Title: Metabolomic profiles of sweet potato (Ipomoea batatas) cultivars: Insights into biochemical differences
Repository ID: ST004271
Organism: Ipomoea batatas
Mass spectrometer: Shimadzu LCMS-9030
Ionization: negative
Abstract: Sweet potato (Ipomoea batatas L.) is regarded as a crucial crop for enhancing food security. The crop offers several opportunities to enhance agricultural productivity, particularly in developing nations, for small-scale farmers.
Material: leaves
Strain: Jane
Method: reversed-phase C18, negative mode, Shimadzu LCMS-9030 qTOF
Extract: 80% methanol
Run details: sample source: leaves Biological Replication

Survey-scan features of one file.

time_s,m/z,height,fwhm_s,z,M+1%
263,456.2012,3.3e3,5,-,-
263,395.1387,2.1e3,7,-,-
263,453.2197,1.7e3,6,-,-
263,572.2532,1.3e3,5,-,-
263,663.3037,1.2e3,2,-,-
263,437.2230,1.0e3,4,-,-
264,717.2802,2.5e3,5,-,-
264,455.2279,2.2e3,7,-,-
264,495.2606,1.0e3,4,-,-
264,687.2642,2.2e3,7,1,48
264,668.2923,1.5e3,6,-,-
264,541.2662,1.4e3,7,-,-
264,689.2789,1.4e3,6,-,-
264,369.1685,1.9e3,6,-,-
264,415.1035,1.1e3,5,-,-
264,718.2809,9.9e2,5,-,-
265,469.2289,2.3e3,5,-,-
265,451.2109,2.1e3,7,1,33
265,379.0614,1.5e3,4,-,-
265,383.0768,1.1e3,7,-,-
265,371.1382,1.0e3,4,-,-
265,653.1901,1.0e3,6,-,-
265,581.2100,1.1e3,2,-,-
265,665.4516,1.0e3,3,-,-
265,407.1386,1.7e3,5,-,-
265,620.2812,1.4e3,9,-,-
265,617.2222,1.2e3,4,-,-
265,615.2612,1.0e3,1,-,-
265,757.2757,1.0e3,6,-,-
266,897.1913,3.1e3,6,1,55
266,487.3779,2.3e3,3,-,-
266,495.2427,1.6e3,2,-,-
266,281.1068,1.5e3,5,-,-
266,523.2775,1.4e3,5,-,-
266,639.2123,1.2e3,11,-,-
266,315.0997,9.9e2,6,-,-
267,416.1599,1.3e3,6,-,-
267,467.2192,1.0e3,4,-,-
267,458.2769,9.7e2,6,-,-
267,415.1630,2.7e3,7,-,-
267,581.2277,1.8e3,6,1,39
267,469.1177,1.4e3,6,-,-
267,413.2187,1.1e3,9,-,-
267,503.0993,1.1e3,4,-,-
267,293.1066,3.0e3,5,1,15
267,401.0884,2.4e3,5,1,32
267,685.2894,3.4e3,5,1,44
267,971.4869,1.6e3,5,-,-
267,554.2313,1.2e3,6,-,-
267,413.0886,3.7e3,5,1,26
267,643.2787,3.4e3,5,-,-
267,730.2827,1.9e3,5,-,-
267,425.1285,1.8e3,5,-,-
267,533.2977,1.5e3,5,-,-
267,929.4615,1.1e3,6,-,-
267,225.1497,1.0e3,5,-,-
268,659.3294,1.2e3,5,1,47
268,543.1985,1.1e3,6,-,-
268,449.1963,1.1e3,5,-,-
268,553.2278,3.8e3,7,-,-
268,749.3420,1.4e3,9,1,48
268,495.2338,1.0e3,2,-,-
268,731.2860,9.8e2,5,-,-
268,644.2820,1.7e3,5,-,-
268,871.4568,1.5e3,6,-,-
268,567.2205,1.0e3,6,-,-
268,803.3159,1.3e3,6,-,-
269,583.2169,1.9e3,9,-,-
269,383.1388,1.6e3,5,-,-
269,493.2178,2.0e3,2,-,-
269,441.2499,1.8e3,7,-,-
269,671.2728,1.5e3,5,1,49
269,627.2602,1.3e3,7,2,59
269,536.3709,1.1e3,4,-,-
269,617.2262,9.7e2,1,-,-
269,569.1721,9.4e2,3,-,-
269,555.2427,1.2e3,4,-,-
269,455.2230,1.1e3,2,-,-
269,427.2345,1.1e3,15,-,-
269,615.2583,9.8e2,4,-,-
270,491.2871,3.0e3,6,-,-
270,357.0619,2.6e3,5,1,25
270,515.2333,1.4e3,13,-,-
270,809.3253,1.3e3,5,-,-
270,509.2377,1.2e3,11,-,-
270,423.0683,1.3e3,5,-,-
270,887.4281,2.0e3,3,-,-
270,594.2290,1.6e3,8,-,-
270,909.4118,1.1e3,4,1,52
270,437.1583,9.5e2,5,-,-
270,391.1967,2.0e3,4,-,-
270,481.2010,1.3e3,6,-,-
271,593.2255,3.7e3,8,-,-
271,419.2290,2.1e3,5,-,-
271,825.2997,1.4e3,16,1,59
271,453.2258,1.4e3,9,-,-
271,447.2529,1.1e3,13,-,-
271,467.1872,2.0e3,6,1,28
271,209.0946,1.7e3,5,-,-
271,535.2772,1.1e3,5,-,-
271,803.3722,1.1e3,4,-,-
271,449.2765,3.3e3,5,1,30
271,600.2929,2.3e3,4,-,-
271,623.2369,1.9e3,5,-,-
271,437.2159,9.7e2,9,-,-
271,469.1716,2.0e3,7,-,-
271,357.1920,1.2e3,6,-,-
272,395.2054,1.8e3,6,1,30
272,423.0399,1.8e3,6,-,-
272,448.2353,1.4e3,4,-,-
272,499.1597,1.3e3,5,-,-
272,422.0742,1.1e3,5,-,-
272,515.2522,2.4e3,4,-,-
272,905.4257,1.6e3,3,1,36
272,493.2110,1.6e3,5,-,-
272,551.2109,1.2e3,9,-,-
272,227.1290,3.1e3,5,-,-
272,425.1815,1.4e3,5,-,-
272,387.1088,1.1e3,7,-,-
272,713.3615,1.1e3,6,-,-
273,487.3804,1.5e3,2,-,-
273,727.3559,9.7e2,4,-,-
273,357.0985,1.4e3,5,-,-
273,507.2243,1.3e3,10,-,-
273,193.0875,1.3e3,4,-,-
274,659.2362,1.1e3,12,-,-
274,537.1996,2.0e3,11,1,41
274,921.4472,1.5e3,4,-,-
274,241.0493,1.1e3,6,-,-
274,317.1261,9.6e2,6,-,-
274,701.2816,1.6e3,7,-,-
274,603.1365,1.6e3,1,-,-
274,715.2980,1.0e3,4,-,-
275,451.2029,1.0e3,6,-,-
275,415.1978,1.5e3,4,-,-
275,742.2455,1.3e3,5,-,-
276,598.2811,2.2e3,5,-,-
276,603.1743,1.8e3,4,-,-
276,745.2485,1.2e3,16,-,-
276,741.2419,2.8e3,6,-,-
276,549.1994,1.4e3,6,1,40
276,487.3800,1.9e3,2,-,-
276,715.2610,1.1e3,8,-,-
276,858.4083,9.9e2,8,-,-
277,671.2685,2.2e3,17,1,38
277,515.2840,1.9e3,10,-,-
277,599.2815,1.2e3,4,-,-
277,648.4196,1.6e3,2,-,-
277,579.2502,1.2e3,5,-,-
277,561.1987,1.4e3,7,-,-
277,577.1937,2.2e3,5,1,37
277,319.1220,1.2e3,6,-,-
277,431.2287,9.7e2,5,-,-
278,729.3722,1.5e3,5,1,47
278,417.2116,1.4e3,6,-,-
278,677.2485,1.2e3,4,-,-
278,839.1857,1.1e3,8,-,-
278,857.4035,1.7e3,8,-,-
278,650.2815,1.5e3,10,-,-
278,349.1248,1.3e3,5,-,-
278,253.1447,1.1e3,3,-,-
278,437.2151,1.1e3,7,-,-
279,697.2517,1.9e3,6,1,43
279,635.2357,1.3e3,6,-,-
279,737.2430,9.6e2,8,-,-
279,697.3096,1.4e3,6,-,-
279,195.1388,1.3e3,4,-,-
279,183.1387,1.1e3,6,-,-
279,653.3205,1.0e3,8,-,-
279,620.2979,1.3e3,4,-,-
279,391.1974,9.7e2,4,-,-
280,281.1374,3.8e3,6,-,-
280,626.2555,1.0e3,6,-,-
280,659.2744,9.7e2,6,1,53
281,605.2887,1.9e3,17,-,-
281,670.2585,1.6e3,17,-,-
281,648.4359,1.0e3,2,-,-
281,625.2533,2.5e3,7,-,-
281,603.1767,1.4e3,9,-,-
281,605.0913,1.2e3,4,-,-
281,515.2518,1.7e3,6,-,-
281,669.2556,3.7e3,16,-,-
281,579.2823,3.3e3,6,1,36
281,515.2345,1.1e3,3,-,-
282,329.2333,2.2e3,8,-,-
282,713.3615,1.6e3,5,1,43
282,563.3480,2.2e3,2,-,-
282,757.3886,3.3e3,5,1,47
282,602.2702,2.5e3,6,-,-
282,560.2596,1.8e3,6,-,-
282,519.1039,2.1e3,3,-,-
282,667.2391,9.9e2,7,-,-
283,479.2001,1.6e3,2,-,-
283,961.4530,1.0e3,6,-,-
283,587.2114,3.5e3,5,1,36
283,521.2304,3.3e3,6,1,34
283,799.3984,1.6e3,5,-,-
283,537.2628,1.4e3,4,-,-
283,541.2076,9.7e2,8,-,-
284,515.2669,1.4e3,3,-,-
284,481.2026,3.5e3,6,-,-
284,653.1840,1.5e3,6,-,-
284,322.2029,1.4e3,5,-,-
284,564.3465,1.9e3,1,-,-
285,349.0358,2.2e3,7,-,-
285,479.2041,1.5e3,4,-,-
285,819.3678,1.4e3,7,-,-
285,564.3817,1.1e3,2,-,-
285,683.2739,3.6e3,5,1,35
285,661.1913,1.9e3,5,-,-
285,365.1646,1.5e3,4,-,-
285,647.4112,1.1e3,2,-,-
285,641.2629,3.8e3,5,-,-
286,591.3019,1.0e3,5,-,-
286,575.2147,3.1e3,6,1,46
286,947.4361,1.2e3,5,-,-
286,225.1498,1.1e3,6,-,-
286,729.2680,9.5e2,4,-,-
286,531.2243,1.6e3,6,-,-
286,482.2053,1.0e3,6,-,-
287,642.2666,1.6e3,5,-,-
287,647.4476,1.0e3,6,-,-
287,647.4199,2.6e3,4,-,-
287,619.2693,1.4e3,1,-,-
287,515.2701,1.0e3,2,-,-
287,479.2166,2.0e3,5,-,-
287,629.2270,1.3e3,5,-,-
288,775.3554,1.8e3,5,1,42
288,785.3834,1.7e3,5,-,-
288,489.2690,1.2e3,8,-,-
288,647.4292,2.0e3,8,-,-
288,913.4674,9.9e2,5,-,-
288,619.7642,1.3e3,5,2,77
289,889.4316,1.8e3,5,1,44
289,571.4006,1.6e3,5,-,-
289,495.2254,1.1e3,6,-,-
289,727.3780,1.1e3,5,-,-
289,777.3533,1.0e3,4,-,-
289,619.2621,2.0e3,6,1,49
289,219.0510,1.1e3,7,-,-
290,539.2148,1.9e3,6,-,-
290,453.2142,1.5e3,4,-,-
291,223.1104,1.5e3,6,-,-
291,515.2492,1.3e3,2,-,-
291,489.2142,1.4e3,6,-,-
291,239.1288,1.9e3,5,-,-
292,355.2098,1.0e3,5,-,-
292,551.2140,2.3e3,5,1,39
292,538.2358,1.3e3,4,2,58
292,465.2139,1.2e3,5,-,-
292,329.1531,9.5e2,6,-,-
292,221.1544,1.6e3,4,-,-
293,537.2620,2.4e3,6,1,29
293,507.2244,9.6e2,5,-,-
293,236.1054,3.0e3,5,-,-
293,598.2811,1.5e3,5,-,-
294,361.1636,3.2e3,5,1,22
294,749.3300,1.6e3,6,-,-
294,442.1914,2.6e3,7,-,-
294,663.2669,1.4e3,6,-,-
295,559.2619,1.3e3,2,-,-
296,749.3408,1.1e3,1,-,-
297,459.2038,9.4e2,5,-,-
298,341.2336,9.6e2,12,-,-
298,488.3757,9.4e2,1,-,-
298,971.4883,3.0e3,5,1,65
298,543.1987,1.5e3,4,-,-
298,585.1658,9.4e2,6,-,-
298,509.2375,2.3e3,6,-,-
298,554.2308,1.7e3,5,-,-
298,488.3948,1.2e3,2,-,-
298,194.0820,1.0e3,5,-,-
298,889.4301,2.3e3,5,-,-
298,505.2661,2.2e3,5,-,-
298,993.4703,2.0e3,4,1,58
298,621.2150,2.0e3,6,-,-
298,441.2501,1.8e3,5,-,-
298,567.2234,1.1e3,5,-,-
298,797.5687,9.8e2,5,-,-
299,521.2174,1.1e3,5,-,-
299,490.2649,1.3e3,5,-,-
299,515.2445,1.1e3,2,-,-
299,583.2170,3.2e3,6,-,-
299,559.2540,1.3e3,2,-,-
299,890.4342,1.0e3,5,-,-
300,453.2264,1.7e3,5,-,-
300,463.2558,1.9e3,6,1,32
300,584.2213,1.2e3,5,-,-
301,727.2413,2.6e3,6,1,49
302,515.2657,9.7e2,3,-,-
302,488.3934,9.4e2,1,-,-
303,507.2186,1.1e3,6,-,-
303,435.2161,3.1e3,8,1,32
303,571.3135,1.0e3,9,-,-
304,437.2142,1.1e3,9,-,-
305,646.2597,1.1e3,6,-,-
306,601.2667,1.4e3,7,-,-
306,573.3293,1.5e3,6,-,-
306,661.2766,1.4e3,8,2,57
307,559.2578,1.4e3,6,-,-
307,564.2811,1.1e3,5,-,-
308,665.2826,1.3e3,6,1,44
308,563.2776,2.6e3,6,-,-
308,649.2790,1.2e3,6,-,-
308,604.2854,1.8e3,6,1,36
309,669.2541,1.0e3,8,-,-
309,648.2758,3.3e3,6,-,-
309,737.3616,1.1e3,13,-,-
309,459.2036,9.9e2,5,-,-
310,449.1745,1.4e3,5,-,-
310,524.2957,9.7e2,5,-,-
310,477.2222,1.0e3,8,-,-
311,225.0644,9.5e2,5,-,-
314,494.2254,1.4e3,4,-,-
315,523.2915,3.3e3,11,-,-
315,905.4522,9.5e2,5,-,-
316,571.0877,1.0e3,5,-,-
317,733.3462,1.9e3,5,-,-
317,550.1090,1.8e3,5,-,-
317,741.3934,2.9e3,5,1,44
317,561.2721,2.7e3,9,1,42
318,565.2790,1.1e3,13,-,-
318,604.2858,1.3e3,7,-,-
318,654.4456,1.2e3,5,-,-
318,468.2071,1.6e3,6,-,-
318,655.4421,1.3e3,5,-,-
318,663.4714,1.2e3,5,1,43
318,648.2757,2.5e3,6,-,-
319,653.4431,3.0e3,6,-,-
319,631.3866,2.4e3,6,1,44
320,253.1031,1.6e3,7,-,-
320,593.2650,2.2e3,7,-,-
322,437.3027,1.1e3,3,-,-
322,431.1849,1.2e3,5,-,-
323,427.2745,1.2e3,5,-,-
323,575.3078,1.7e3,12,-,-
324,617.3151,1.1e3,5,-,-
324,354.2264,1.4e3,5,1,29
325,505.2816,3.1e3,11,-,-
325,311.2181,1.1e3,2,-,-
326,310.2110,1.7e3,5,-,-
327,479.2654,1.4e3,5,-,-
327,507.2968,1.4e3,11,-,-
327,377.1949,1.3e3,5,-,-
327,617.3013,1.5e3,9,-,-
327,497.2762,1.1e3,6,-,-
329,469.2225,2.8e3,4,-,-
330,470.2238,1.2e3,6,-,-
330,471.2369,1.5e3,4,-,-
330,360.2754,1.2e3,6,-,-
330,573.2831,1.2e3,8,-,-
330,537.3077,1.1e3,5,-,-
331,506.2857,1.0e3,5,-,-
332,585.2721,1.4e3,22,-,-
332,575.3086,1.4e3,7,-,-
333,573.2750,1.2e3,8,-,-
333,429.2500,2.6e3,7,-,-
333,629.2619,1.8e3,19,-,-
335,469.2448,1.9e3,10,-,-
336,748.3075,2.2e3,12,-,-
336,693.3363,1.2e3,5,-,-
337,633.4025,1.8e3,6,1,42
338,463.2014,1.7e3,6,-,-
338,987.4687,1.9e3,5,1,48
339,555.2609,2.0e3,10,-,-
340,233.1548,1.9e3,6,-,-
340,629.2266,1.9e3,5,-,-
340,499.2924,1.3e3,10,-,-
343,739.2759,9.7e2,8,-,-
343,360.2758,1.2e3,4,-,-
343,291.1966,1.5e3,7,-,-
344,632.2810,2.7e3,5,1,25
344,659.2013,1.1e3,5,-,-
344,693.3353,9.8e2,4,-,-
345,825.4154,1.2e3,6,-,-
346,453.2271,1.4e3,5,-,-
346,221.1548,1.3e3,5,-,-
347,463.2709,1.6e3,6,-,-
347,432.2480,3.5e3,6,-,-
348,434.2635,1.4e3,5,-,-
353,531.2814,9.6e2,5,-,-
353,545.2766,1.1e3,7,-,-
353,269.1313,1.4e3,7,-,-
354,353.1788,9.6e2,10,-,-
354,477.2491,9.7e2,3,-,-
354,707.3505,1.4e3,6,-,-
354,632.2811,1.5e3,5,-,-
355,315.2544,1.4e3,6,-,-
357,461.2319,1.7e3,14,-,-
358,501.3081,9.9e2,4,-,-
358,675.2170,9.5e2,2,-,-
358,112.9852,1.1e3,6,-,-
360,429.1878,9.7e2,6,-,-
360,674.2196,1.7e3,5,1,52
360,393.1377,1.1e3,5,-,-
360,361.2000,3.4e3,6,-,-
360,741.1474,2.3e3,5,-,-
361,673.2171,2.9e3,7,-,-
361,742.1510,9.9e2,5,-,-
362,291.1966,1.3e3,8,-,-
